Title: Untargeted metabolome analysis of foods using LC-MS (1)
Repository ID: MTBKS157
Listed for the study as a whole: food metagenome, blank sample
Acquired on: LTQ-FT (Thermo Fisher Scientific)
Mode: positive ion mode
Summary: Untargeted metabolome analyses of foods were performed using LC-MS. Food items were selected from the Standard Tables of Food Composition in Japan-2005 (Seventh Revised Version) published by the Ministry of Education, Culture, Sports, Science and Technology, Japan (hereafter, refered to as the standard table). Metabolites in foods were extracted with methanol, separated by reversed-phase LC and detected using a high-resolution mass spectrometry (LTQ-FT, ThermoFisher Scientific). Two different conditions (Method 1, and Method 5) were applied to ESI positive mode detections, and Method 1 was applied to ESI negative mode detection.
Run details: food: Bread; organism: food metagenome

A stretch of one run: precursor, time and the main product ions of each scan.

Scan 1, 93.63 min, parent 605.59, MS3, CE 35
245.0911	142
247.0325	195
264.2090	424
266.0650	174
269.3440	99
303.4915	99
320.3422	121
321.4169	999
324.3923	256
513.6396	216
529.2862	131
531.2155	117

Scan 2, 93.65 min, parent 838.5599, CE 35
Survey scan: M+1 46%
653.6118	999

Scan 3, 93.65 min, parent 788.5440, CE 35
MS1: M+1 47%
313.2581	31
459.1696	33
603.5859	189
604.6279	627
605.6194	999
772.0132	41
772.8395	72

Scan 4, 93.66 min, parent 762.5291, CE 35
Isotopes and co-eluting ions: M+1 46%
577.5837	999

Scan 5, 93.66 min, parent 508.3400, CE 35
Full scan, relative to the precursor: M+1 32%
184.0643	170
490.4134	999

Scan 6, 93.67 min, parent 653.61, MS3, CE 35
189.3163	898
195.3406	83
245.3263	171
250.9441	471
257.6435	352
259.1527	475
263.3432	241
267.3010	999
313.3644	487
340.1915	491
341.3163	981
351.3882	523
369.1694	596
417.8953	602
453.6431	273
579.6790	532

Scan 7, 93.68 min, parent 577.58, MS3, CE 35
205.0511	549
247.0390	283
265.3893	925
321.3871	487
503.4313	999

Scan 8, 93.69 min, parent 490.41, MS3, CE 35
295.3395	60
431.3041	999

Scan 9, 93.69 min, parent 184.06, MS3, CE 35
85.9224	999
124.8236	200

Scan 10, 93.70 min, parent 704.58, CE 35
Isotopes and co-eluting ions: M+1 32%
563.6655	81
626.4582	62
685.5281	999
686.5438	243

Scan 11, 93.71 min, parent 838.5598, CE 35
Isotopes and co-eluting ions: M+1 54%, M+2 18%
369.7009	46
431.8601	92
456.6611	51
653.4780	999
654.0977	35
740.7059	71

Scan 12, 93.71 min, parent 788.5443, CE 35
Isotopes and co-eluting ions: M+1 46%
508.4929	32
510.4495	80
553.9404	32
603.5986	176
604.6360	227
605.6221	999

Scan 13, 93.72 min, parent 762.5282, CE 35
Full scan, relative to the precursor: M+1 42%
388.3999	67
553.5804	59
577.5030	999
578.2094	33
620.6671	100
639.8081	39
713.3008	40
743.8400	54
745.4451	35

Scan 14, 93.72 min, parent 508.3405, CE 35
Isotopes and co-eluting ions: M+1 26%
184.0599	158
490.3717	999

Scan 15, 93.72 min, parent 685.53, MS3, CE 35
256.1155	304
502.4565	502
531.2483	430
602.4785	154
626.3879	999

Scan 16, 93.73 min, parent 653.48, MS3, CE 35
199.1504	516
201.1976	223
213.2014	853
225.2057	97
240.9032	94
250.9918	145
267.3253	358
269.0997	513
273.3838	210
281.3266	999
295.2281	237
299.2943	178
313.5886	84
329.2216	312
341.5487	837
351.3931	541
369.5597	272
385.3037	94
386.3657	93
579.8052	193
594.2286	130

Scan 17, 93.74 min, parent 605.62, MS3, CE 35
162.9396	165
264.8651	117
266.3759	259
267.3976	493
273.4335	441
319.6196	999
320.4174	418
321.3179	654

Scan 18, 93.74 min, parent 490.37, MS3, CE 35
180.8022	33
431.3446	999

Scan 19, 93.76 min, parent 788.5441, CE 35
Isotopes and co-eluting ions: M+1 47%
603.5216	999

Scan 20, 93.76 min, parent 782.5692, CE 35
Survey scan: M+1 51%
262.1293	999
263.2042	186
367.7010	518
500.1639	365
504.4820	947
599.7039	275
622.8889	203
732.7601	505
764.7939	659

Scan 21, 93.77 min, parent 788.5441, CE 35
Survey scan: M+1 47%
603.5439	597
604.6516	999
691.4504	48
771.8420	34

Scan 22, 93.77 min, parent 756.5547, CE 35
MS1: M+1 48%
315.2863	131
375.2523	859
462.0715	208
479.3622	381
497.5127	999
499.3884	420
500.5003	329
510.6033	754
523.4152	220
552.5014	833
556.2672	253
573.3444	94
583.4431	227
597.4698	382
616.5422	582
672.4830	952
698.5516	157
708.1973	144
725.5212	183
726.9100	231
738.7286	484

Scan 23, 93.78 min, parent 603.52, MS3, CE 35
175.2655	96
190.9869	86
207.1573	78
209.3748	166
217.4460	61
221.2945	103
245.1579	110
247.1482	452
249.1279	69
263.2156	708
265.3180	644
267.1821	333
273.2029	94
301.3704	213
319.3936	606
321.1962	104
323.0023	133
339.4366	140
341.3538	403
417.2753	99
511.6633	87
529.5241	999

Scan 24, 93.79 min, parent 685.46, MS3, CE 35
278.3981	97
502.6446	456
511.1024	99
626.5556	999

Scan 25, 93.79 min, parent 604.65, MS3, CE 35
177.0544	310
246.1462	209
249.5374	744
264.3937	616
266.3814	999
268.4344	568
301.7646	223
322.6287	150
323.4976	561
341.2885	434
342.3347	249
530.7929	637
582.0308	209

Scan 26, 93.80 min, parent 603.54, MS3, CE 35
189.1572	100
226.8707	537
245.2485	931
263.3144	999
265.4252	901
319.3546	209
321.2310	638
341.2031	762
398.6994	263

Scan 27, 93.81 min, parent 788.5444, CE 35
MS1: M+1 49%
603.5753	999

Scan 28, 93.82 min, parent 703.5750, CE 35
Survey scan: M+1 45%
563.2104	104
685.4698	999
686.5376	512

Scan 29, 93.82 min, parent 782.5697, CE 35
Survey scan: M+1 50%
262.0710	963
263.0938	293
441.5387	254
468.1281	178
478.5430	444
502.5267	573
504.3307	578
522.1256	624
526.4830	330
577.4326	331
597.6004	198
639.9962	774
697.8428	160
723.4846	199
732.4236	453
747.3548	999
764.4400	568

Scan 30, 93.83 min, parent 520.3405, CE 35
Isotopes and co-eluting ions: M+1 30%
183.9885	159
502.4189	999
